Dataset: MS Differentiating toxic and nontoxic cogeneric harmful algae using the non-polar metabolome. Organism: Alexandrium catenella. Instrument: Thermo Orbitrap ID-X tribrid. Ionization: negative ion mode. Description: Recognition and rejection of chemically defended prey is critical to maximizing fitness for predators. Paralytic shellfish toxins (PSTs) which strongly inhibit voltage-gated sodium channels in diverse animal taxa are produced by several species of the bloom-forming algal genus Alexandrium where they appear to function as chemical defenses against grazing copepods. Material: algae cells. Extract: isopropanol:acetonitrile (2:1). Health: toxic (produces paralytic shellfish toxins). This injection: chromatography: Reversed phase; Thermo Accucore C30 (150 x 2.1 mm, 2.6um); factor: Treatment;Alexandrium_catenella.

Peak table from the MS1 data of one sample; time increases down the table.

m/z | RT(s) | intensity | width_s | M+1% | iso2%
1363.883 | 88 | 8.2e4 | 6 | 74 | -
645.343 | 88 | 2.3e5 | 14 | - | -
200.859 | 88 | 1.0e5 | 26 | - | -
195.811 | 88 | 9.4e4 | 3 | - | -
635.214 | 88 | 8.5e4 | 11 | 48 | -
705.360 | 89 | 1.5e5 | 7 | - | -
415.318 | 89 | 9.6e4 | 6 | - | -
199.805 | 89 | 9.6e4 | 3 | - | -
549.266 | 89 | 8.7e4 | 8 | - | -
735.337 | 89 | 8.0e4 | 6 | - | -
671.274 | 89 | 3.3e5 | 7 | 42 | -
1011.536 | 89 | 9.7e4 | 7 | 64 | -
574.286 | 89 | 8.2e4 | 7 | - | -
889.423 | 89 | 7.8e4 | 24 | 58 | -
312.168 | 90 | 1.2e5 | 9 | - | -
635.318 | 90 | 8.7e4 | 6 | - | -
721.365 | 90 | 8.4e4 | 8 | - | -
547.269 | 90 | 2.4e5 | 8 | - | -
369.147 | 90 | 1.6e5 | 8 | - | -
601.356 | 90 | 1.2e5 | 5 | 40 | -
355.168 | 90 | 1.1e5 | 8 | - | -
479.212 | 90 | 1.0e5 | 14 | - | -
790.447 | 90 | 9.9e4 | 5 | - | -
358.994 | 90 | 9.1e4 | 7 | - | -
233.155 | 91 | 1.4e5 | 6 | - | -
379.156 | 91 | 1.3e5 | 8 | - | -
319.191 | 91 | 1.2e5 | 7 | - | -
623.344 | 91 | 1.1e5 | 7 | - | -
279.164 | 91 | 8.0e4 | 9 | - | -
813.353 | 91 | 8.0e4 | 9 | - | -
823.467 | 91 | 3.3e5 | 6 | 43 | 14
580.349 | 91 | 2.8e5 | 8 | 35 | -
669.383 | 91 | 1.5e5 | 6 | - | -
699.360 | 91 | 7.7e4 | 8 | - | -
1206.701 | 91 | 7.6e4 | 6 | 57 | -
653.318 | 92 | 2.3e5 | 9 | 41 | -
671.399 | 92 | 1.1e5 | 5 | - | -
511.292 | 92 | 1.0e5 | 8 | - | -
688.425 | 92 | 1.0e5 | 6 | 52 | -
548.273 | 92 | 1.0e5 | 4 | - | -
315.254 | 92 | 1.0e5 | 6 | - | -
422.255 | 93 | 1.7e5 | 4 | - | -
372.103 | 93 | 1.1e5 | 7 | - | -
490.243 | 93 | 1.0e5 | 7 | 44 | -
556.348 | 93 | 1.0e5 | 7 | 35 | -
473.005 | 93 | 8.6e4 | 38 | - | -
496.306 | 93 | 4.0e5 | 7 | - | -
1018.633 | 93 | 1.8e5 | 5 | 66 | -
313.173 | 93 | 1.1e5 | 11 | - | -
561.347 | 93 | 1.0e5 | 6 | - | -
827.407 | 93 | 9.5e4 | 6 | - | -
283.001 | 93 | 9.0e4 | 31 | - | -
874.431 | 93 | 8.1e4 | 23 | - | -
401.254 | 94 | 1.2e5 | 6 | - | -
751.406 | 94 | 9.4e4 | 6 | - | -
774.510 | 94 | 9.0e4 | 6 | - | -
1233.840 | 94 | 8.6e4 | 4 | 71 | -
574.320 | 94 | 3.5e5 | 8 | 27 | -
405.228 | 94 | 3.0e5 | 7 | 30 | -
413.270 | 94 | 1.9e5 | 6 | 36 | -
620.313 | 94 | 1.1e5 | 8 | - | -
636.291 | 94 | 9.4e4 | 7 | - | -
560.343 | 95 | 2.6e5 | 8 | - | -
498.303 | 95 | 1.2e5 | 8 | - | -
497.309 | 95 | 1.1e5 | 7 | - | -
213.015 | 95 | 1.0e5 | 10 | - | -
869.418 | 95 | 9.2e4 | 11 | - | -
1035.657 | 95 | 7.8e4 | 4 | - | -
473.216 | 95 | 8.8e4 | 4 | - | -
893.418 | 95 | 8.0e4 | 7 | 50 | -
463.216 | 96 | 3.6e5 | 5 | 34 | -
343.227 | 96 | 4.0e5 | 9 | 23 | -
192.989 | 96 | 1.1e5 | 34 | - | -
786.519 | 96 | 9.6e4 | 8 | - | -
881.418 | 96 | 9.4e4 | 8 | 63 | -
1025.479 | 96 | 9.0e4 | 11 | - | -
733.029 | 96 | 8.9e4 | 16 | - | -
501.036 | 96 | 8.4e4 | 14 | - | -
417.017 | 96 | 8.2e4 | 49 | - | -
587.013 | 96 | 7.8e4 | 28 | - | -
873.428 | 97 | 1.4e5 | 12 | - | -
359.222 | 97 | 1.1e5 | 6 | - | -
423.007 | 97 | 1.1e5 | 18 | - | -
655.333 | 97 | 8.3e4 | 8 | - | -
268.986 | 97 | 7.9e4 | 29 | - | -
1067.700 | 98 | 1.2e5 | 7 | 55 | -
590.354 | 98 | 1.2e5 | 9 | - | -
477.271 | 98 | 1.1e5 | 7 | - | -
519.027 | 98 | 9.3e4 | 7 | - | -
1051.707 | 99 | 2.0e5 | 4 | 65 | -
341.212 | 99 | 1.5e5 | 12 | - | -
693.349 | 99 | 1.1e5 | 9 | - | -
618.385 | 99 | 1.1e5 | 8 | - | -
883.434 | 99 | 1.9e5 | 9 | 61 | -
327.189 | 99 | 1.4e5 | 11 | - | -
1019.486 | 99 | 1.4e5 | 14 | - | -
1065.528 | 99 | 9.6e4 | 18 | - | -
895.434 | 100 | 2.1e5 | 9 | 59 | -
728.423 | 100 | 1.1e5 | 8 | 44 | -
566.354 | 100 | 3.8e5 | 8 | 35 | -
249.150 | 100 | 2.6e5 | 7 | - | -
580.271 | 100 | 1.6e5 | 6 | - | -
1021.502 | 101 | 3.8e5 | 20 | 58 | -
397.238 | 101 | 3.4e5 | 7 | 35 | -
618.960 | 101 | 1.9e5 | 4 | - | -
857.418 | 101 | 9.4e4 | 21 | - | -
397.227 | 101 | 3.3e5 | 8 | - | -
624.238 | 101 | 2.1e5 | 8 | - | -
466.295 | 101 | 2.1e5 | 8 | - | -
505.011 | 101 | 9.1e4 | 13 | - | -
276.992 | 101 | 8.6e4 | 26 | - | -
533.006 | 101 | 8.4e4 | 7 | - | -
672.396 | 101 | 7.6e4 | 7 | - | -
337.029 | 101 | 7.6e4 | 15 | - | -
596.335 | 102 | 3.2e5 | 7 | 32 | 30
674.352 | 102 | 3.1e5 | 8 | 40 | -
464.256 | 102 | 1.9e5 | 7 | - | -
337.184 | 102 | 1.8e5 | 11 | - | -
578.248 | 102 | 1.6e5 | 7 | - | -
612.330 | 102 | 1.2e5 | 7 | - | -
387.026 | 102 | 1.1e5 | 9 | - | -
746.480 | 102 | 8.9e4 | 5 | - | -
1020.490 | 102 | 8.9e4 | 26 | - | -
736.323 | 102 | 8.5e4 | 7 | - | -
381.243 | 102 | 8.3e4 | 2 | - | -
419.032 | 102 | 8.1e4 | 19 | - | -
919.470 | 102 | 8.1e4 | 6 | - | -
562.253 | 103 | 4.4e5 | 6 | 33 | -
1167.732 | 103 | 4.3e5 | 4 | 59 | 33
411.254 | 103 | 3.2e5 | 7 | 30 | -
1144.680 | 103 | 1.4e5 | 5 | 98 | -
771.381 | 103 | 9.0e4 | 7 | - | -
677.041 | 103 | 8.7e4 | 6 | - | -
467.014 | 103 | 8.0e4 | 48 | - | -
546.345 | 103 | 2.9e5 | 7 | 38 | -
441.253 | 103 | 2.0e5 | 7 | - | -
720.344 | 103 | 1.1e5 | 6 | - | -
788.975 | 103 | 9.4e4 | 6 | - | -
357.207 | 104 | 3.5e5 | 7 | 23 | -
573.283 | 104 | 2.5e5 | 7 | 29 | 30
774.452 | 104 | 1.8e5 | 4 | 40 | -
294.183 | 104 | 1.8e5 | 5 | - | -
608.243 | 104 | 1.6e5 | 7 | - | -
234.150 | 104 | 1.3e5 | 6 | - | -
651.376 | 104 | 1.2e5 | 6 | - | -
537.308 | 104 | 8.6e4 | 6 | - | -
697.290 | 104 | 3.4e5 | 7 | 35 | -
863.499 | 104 | 3.4e5 | 5 | 47 | -
559.312 | 104 | 1.4e5 | 7 | - | -
340.203 | 104 | 1.3e5 | 3 | - | -
971.535 | 104 | 9.0e4 | 8 | 71 | -
703.380 | 104 | 7.9e4 | 4 | - | -
399.254 | 105 | 1.5e5 | 6 | - | -
711.267 | 105 | 2.8e5 | 8 | 52 | -
393.172 | 105 | 1.9e5 | 7 | - | -
485.280 | 105 | 1.4e5 | 4 | - | -
877.460 | 105 | 1.3e5 | 11 | - | -
666.386 | 106 | 4.3e5 | 8 | 37 | -
859.449 | 106 | 3.7e5 | 8 | - | -
642.386 | 106 | 1.4e5 | 8 | 42 | -
719.365 | 106 | 1.3e5 | 9 | 51 | -
391.001 | 106 | 1.2e5 | 43 | - | -
885.449 | 106 | 9.6e4 | 10 | - | -
297.244 | 106 | 2.8e5 | 6 | 18 | -
250.145 | 106 | 1.6e5 | 6 | - | -
200.859 | 106 | 1.5e5 | 6 | - | -
577.301 | 106 | 1.3e5 | 8 | 49 | -
195.811 | 106 | 9.1e4 | 4 | - | -
1023.518 | 107 | 3.0e5 | 15 | - | -
212.911 | 107 | 8.0e4 | 5 | - | -
197.808 | 108 | 1.1e5 | 5 | - | -
1025.524 | 108 | 8.3e4 | 9 | - | -
691.349 | 108 | 3.8e5 | 11 | 40 | -
805.326 | 108 | 2.3e5 | 8 | 44 | -
520.350 | 108 | 1.3e5 | 6 | - | -
896.538 | 108 | 8.2e4 | 21 | - | -
231.932 | 108 | 8.1e4 | 19 | - | -
1039.512 | 109 | 1.6e5 | 9 | - | -
1053.510 | 109 | 1.4e5 | 18 | 67 | -
481.258 | 109 | 1.2e5 | 7 | - | -
475.263 | 109 | 1.0e5 | 6 | - | -
731.365 | 109 | 3.2e5 | 6 | 46 | -
933.450 | 109 | 9.8e4 | 8 | 70 | -
894.522 | 109 | 8.8e4 | 22 | - | -
351.008 | 109 | 7.7e4 | 26 | - | -
369.207 | 110 | 4.3e5 | 6 | 29 | -
571.288 | 110 | 2.5e5 | 5 | 25 | -
635.307 | 110 | 1.9e5 | 5 | 38 | -
1024.521 | 110 | 1.8e5 | 14 | - | -
1068.547 | 110 | 1.4e5 | 26 | - | -
741.260 | 110 | 1.2e5 | 3 | - | -
668.957 | 110 | 9.1e4 | 7 | - | -
497.253 | 110 | 8.5e4 | 4 | - | -
733.381 | 110 | 1.8e5 | 7 | - | -
576.375 | 110 | 1.2e5 | 5 | - | -
993.507 | 110 | 1.1e5 | 23 | - | -
367.216 | 110 | 9.4e4 | 6 | - | -
608.380 | 110 | 9.1e4 | 5 | - | -
416.338 | 110 | 8.3e4 | 5 | - | -
502.074 | 111 | 2.1e5 | 4 | - | -
507.274 | 111 | 2.0e5 | 6 | 26 | -
909.449 | 111 | 1.5e5 | 7 | 50 | -
658.417 | 111 | 1.1e5 | 9 | - | -
483.201 | 111 | 8.2e4 | 4 | - | -
564.375 | 111 | 2.9e5 | 5 | 25 | -
1050.537 | 111 | 2.9e5 | 12 | 71 | -
504.072 | 111 | 1.6e5 | 6 | 39 | -
847.404 | 111 | 1.2e5 | 14 | 62 | -
861.455 | 111 | 8.8e4 | 12 | - | -
927.437 | 111 | 8.6e4 | 9 | 63 | -
1040.516 | 111 | 7.7e4 | 31 | - | -
875.444 | 112 | 3.5e5 | 28 | 52 | 17
756.433 | 112 | 2.4e5 | 7 | 45 | -
829.438 | 112 | 2.0e5 | 14 | 58 | -
1067.544 | 112 | 1.9e5 | 23 | - | -
721.380 | 112 | 1.3e5 | 6 | 37 | -
865.415 | 112 | 1.2e5 | 10 | 51 | -
898.971 | 112 | 1.2e5 | 3 | - | -
725.379 | 112 | 1.0e5 | 4 | - | -
519.274 | 112 | 9.2e4 | 6 | - | -
784.994 | 112 | 7.7e4 | 7 | - | -
861.434 | 113 | 1.5e5 | 5 | 49 | -
813.443 | 113 | 1.1e5 | 7 | - | -
734.384 | 113 | 9.9e4 | 4 | - | -
441.265 | 113 | 8.7e4 | 6 | - | -
972.413 | 113 | 8.1e4 | 11 | - | -
861.410 | 113 | 2.3e5 | 11 | 48 | -
439.286 | 113 | 1.0e5 | 12 | - | -
413.233 | 113 | 9.4e4 | 6 | - | -
1049.533 | 114 | 4.6e5 | 12 | - | -
849.420 | 114 | 1.8e5 | 10 | 53 | -
419.302 | 114 | 1.3e5 | 13 | - | -
1053.555 | 114 | 7.9e4 | 18 | - | -
860.452 | 114 | 3.9e5 | 13 | - | -
609.328 | 114 | 2.4e5 | 5 | 42 | -
828.567 | 114 | 2.3e5 | 3 | - | -
973.426 | 114 | 2.2e5 | 7 | 48 | -
299.099 | 114 | 1.6e5 | 16 | - | -
971.411 | 114 | 1.3e5 | 11 | - | -
891.457 | 114 | 1.1e5 | 7 | - | -
541.279 | 114 | 1.1e5 | 6 | - | -
639.305 | 114 | 1.0e5 | 8 | - | -
295.228 | 114 | 8.4e4 | 6 | - | -
895.426 | 114 | 8.4e4 | 24 | - | -
713.503 | 114 | 8.2e4 | 3 | - | -
242.987 | 114 | 8.0e4 | 56 | - | -
707.161 | 114 | 7.6e4 | 5 | - | -
923.465 | 115 | 2.9e5 | 7 | 59 | 20
397.238 | 115 | 2.4e5 | 6 | 37 | -
935.465 | 115 | 2.1e5 | 7 | 66 | -
159.975 | 115 | 2.1e5 | 13 | - | -
1263.360 | 115 | 1.3e5 | 4 | 114 | 59
690.407 | 115 | 8.9e4 | 6 | - | -
385.238 | 115 | 8.8e4 | 5 | - | -
767.493 | 115 | 3.4e5 | 4 | 55 | -
367.231 | 115 | 2.1e5 | 3 | - | -
1153.651 | 115 | 1.8e5 | 5 | 77 | -
1151.636 | 115 | 1.5e5 | 5 | - | -
629.225 | 115 | 1.3e5 | 6 | 43 | -
711.487 | 115 | 1.1e5 | 4 | - | -
737.446 | 115 | 1.0e5 | 3 | - | -
1169.646 | 115 | 1.0e5 | 3 | 60 | -
783.162 | 115 | 8.9e4 | 3 | - | -
963.386 | 116 | 2.9e5 | 4 | 80 | -
681.419 | 116 | 2.6e5 | 3 | 36 | -
717.396 | 116 | 1.8e5 | 3 | 50 | -
737.172 | 116 | 1.7e5 | 6 | - | -
168.836 | 116 | 1.6e5 | 4 | - | -
383.223 | 116 | 1.5e5 | 6 | 34 | -
889.442 | 116 | 1.2e5 | 11 | - | -
172.830 | 116 | 1.2e5 | 4 | - | -
264.161 | 116 | 1.2e5 | 8 | - | -
1293.372 | 116 | 7.7e4 | 4 | 117 | -
170.833 | 116 | 2.2e5 | 4 | - | -
1021.538 | 116 | 1.7e5 | 13 | 64 | -
353.215 | 116 | 1.5e5 | 6 | - | -
483.274 | 116 | 8.9e4 | 5 | - | -
1247.365 | 116 | 8.7e4 | 3 | 104 | -
786.465 | 116 | 8.0e4 | 7 | - | -
1051.549 | 117 | 4.0e5 | 19 | 69 | -
672.185 | 117 | 2.6e5 | 7 | 22 | -
407.187 | 117 | 1.3e5 | 6 | - | -
297.222 | 117 | 1.2e5 | 6 | - | -
399.218 | 117 | 1.0e5 | 7 | - | -
679.407 | 117 | 1.0e5 | 4 | - | -
747.409 | 117 | 9.4e4 | 7 | - | -
646.380 | 117 | 9.1e4 | 6 | - | -
969.556 | 118 | 1.9e5 | 3 | 74 | -
417.211 | 118 | 1.6e5 | 8 | 33 | -
536.345 | 118 | 1.2e5 | 6 | - | -
735.462 | 118 | 1.0e5 | 3 | - | -
425.270 | 118 | 8.4e4 | 5 | - | -
250.995 | 118 | 8.4e4 | 28 | - | -
1158.552 | 118 | 2.8e5 | 3 | 76 | 40
732.454 | 118 | 1.3e5 | 4 | 41 | -
1003.491 | 118 | 1.1e5 | 10 | - | -
1299.540 | 118 | 1.1e5 | 2 | - | -
433.012 | 118 | 9.3e4 | 11 | - | -
833.023 | 118 | 8.6e4 | 7 | - | -
299.259 | 118 | 8.0e4 | 6 | - | -
606.385 | 119 | 1.0e5 | 4 | - | -
273.187 | 119 | 9.4e4 | 5 | - | -
226.995 | 119 | 1.3e5 | 4 | - | -
888.969 | 119 | 9.3e4 | 3 | - | -
878.528 | 119 | 8.7e4 | 24 | - | -
509.290 | 120 | 4.1e5 | 6 | 22 | -
699.381 | 120 | 3.9e5 | 6 | 37 | -
603.355 | 120 | 2.2e5 | 6 | - | -
648.343 | 120 | 1.3e5 | 6 | - | -
674.412 | 120 | 9.0e4 | 7 | - | -
173.436 | 120 | 8.8e4 | 3 | - | -
1091.720 | 120 | 1.8e5 | 4 | 46 | -
659.401 | 120 | 1.1e5 | 4 | - | -
476.302 | 120 | 1.1e5 | 4 | - | -
757.457 | 120 | 8.5e4 | 4 | - | -
771.396 | 121 | 4.2e5 | 6 | 49 | 10
429.286 | 121 | 2.8e5 | 4 | 17 | -
1513.098 | 121 | 2.6e5 | 3 | 84 | -
696.433 | 121 | 1.4e5 | 4 | - | -
1654.088 | 121 | 1.1e5 | 2 | 108 | -
308.998 | 121 | 1.1e5 | 27 | - | -
664.322 | 121 | 1.1e5 | 6 | - | -
453.265 | 121 | 9.1e4 | 5 | - | -
213.015 | 121 | 9.0e4 | 12 | - | -
1164.721 | 121 | 4.6e5 | 4 | 64 | 34
629.348 | 121 | 2.0e5 | 4 | - | -
291.008 | 121 | 1.3e5 | 56 | - | -
323.013 | 121 | 1.1e5 | 54 | - | -
717.422 | 121 | 9.2e4 | 4 | - | -
648.396 | 121 | 9.1e4 | 8 | - | -
381.231 | 122 | 3.2e5 | 6 | 25 | -
756.454 | 122 | 2.3e5 | 7 | - | -
720.400 | 122 | 2.3e5 | 4 | 31 | -
395.244 | 122 | 1.5e5 | 4 | - | -
700.428 | 122 | 1.4e5 | 6 | 46 | -
698.448 | 122 | 1.3e5 | 6 | 60 | -
459.276 | 122 | 1.2e5 | 4 | - | -
1083.754 | 122 | 1.0e5 | 3 | 87 | -
706.438 | 122 | 9.2e4 | 4 | - | -
429.265 | 122 | 8.1e4 | 9 | - | -
595.038 | 122 | 7.9e4 | 5 | - | -
450.359 | 122 | 7.8e4 | 3 | - | -
333.220 | 123 | 4.2e5 | 4 | 24 | 33
709.384 | 123 | 3.9e5 | 8 | 39 | -
646.417 | 123 | 3.2e5 | 4 | 33 | -
885.465 | 123 | 2.5e5 | 17 | 78 | -
618.385 | 123 | 2.4e5 | 8 | 35 | -
705.352 | 123 | 1.6e5 | 5 | - | -
711.315 | 123 | 1.4e5 | 3 | - | -
785.410 | 123 | 1.3e5 | 3 | 41 | -
759.396 | 123 | 1.2e5 | 6 | - | -
580.339 | 123 | 1.0e5 | 4 | - | -
1007.522 | 123 | 4.6e5 | 9 | - | -
413.270 | 123 | 2.9e5 | 7 | 41 | -
903.475 | 123 | 1.6e5 | 28 | 75 | -
879.431 | 123 | 1.4e5 | 6 | 67 | -
898.499 | 123 | 1.1e5 | 20 | 49 | -
239.060 | 123 | 8.4e4 | 5 | - | -
405.017 | 124 | 1.1e5 | 50 | - | -
734.186 | 124 | 1.0e5 | 3 | - | -
337.029 | 124 | 9.3e4 | 22 | - | -
702.443 | 124 | 9.3e4 | 3 | - | -
519.027 | 124 | 8.2e4 | 36 | - | -
425.258 | 124 | 3.8e5 | 4 | 19 | -
773.414 | 124 | 2.5e5 | 5 | - | -
761.412 | 124 | 1.4e5 | 4 | 58 | -
615.045 | 124 | 8.0e4 | 15 | - | -
938.549 | 124 | 7.8e4 | 18 | - | -
683.199 | 125 | 4.4e5 | 4 | 49 | -
905.492 | 125 | 1.1e5 | 15 | 58 | -
665.325 | 125 | 1.1e5 | 5 | - | -
640.406 | 125 | 9.7e4 | 3 | - | -
849.420 | 125 | 9.2e4 | 7 | - | -
562.359 | 125 | 8.8e4 | 4 | - | -
889.442 | 125 | 8.3e4 | 8 | - | -
367.231 | 125 | 8.3e4 | 6 | - | -
368.999 | 125 | 8.2e4 | 4 | - | -
158.978 | 125 | 8.0e4 | 11 | - | -
1031.523 | 125 | 7.9e4 | 8 | - | -
435.007 | 125 | 7.7e4 | 8 | - | -
257.213 | 125 | 3.2e5 | 5 | - | -
963.496 | 125 | 2.9e5 | 4 | 66 | 21
469.285 | 125 | 2.4e5 | 4 | - | -
756.490 | 125 | 1.7e5 | 4 | 45 | -
381.247 | 125 | 1.4e5 | 3 | - | -
1270.533 | 125 | 1.4e5 | 6 | - | -
1083.490 | 125 | 1.2e5 | 2 | - | -
611.320 | 125 | 1.2e5 | 4 | - | -
469.030 | 125 | 1.1e5 | 6 | - | -
695.380 | 125 | 9.5e4 | 12 | - | -
300.992 | 125 | 8.9e4 | 17 | - | -
891.458 | 125 | 7.7e4 | 5 | - | -
670.417 | 126 | 2.9e5 | 5 | 41 | -
642.174 | 126 | 2.8e5 | 4 | - | -
1280.358 | 126 | 1.9e5 | 4 | 54 | 45
375.236 | 126 | 1.9e5 | 3 | - | -
775.431 | 126 | 1.6e5 | 6 | 46 | -
707.161 | 126 | 1.5e5 | 3 | - | -
1279.356 | 126 | 1.4e5 | 3 | - | -
774.417 | 126 | 1.4e5 | 5 | - | -
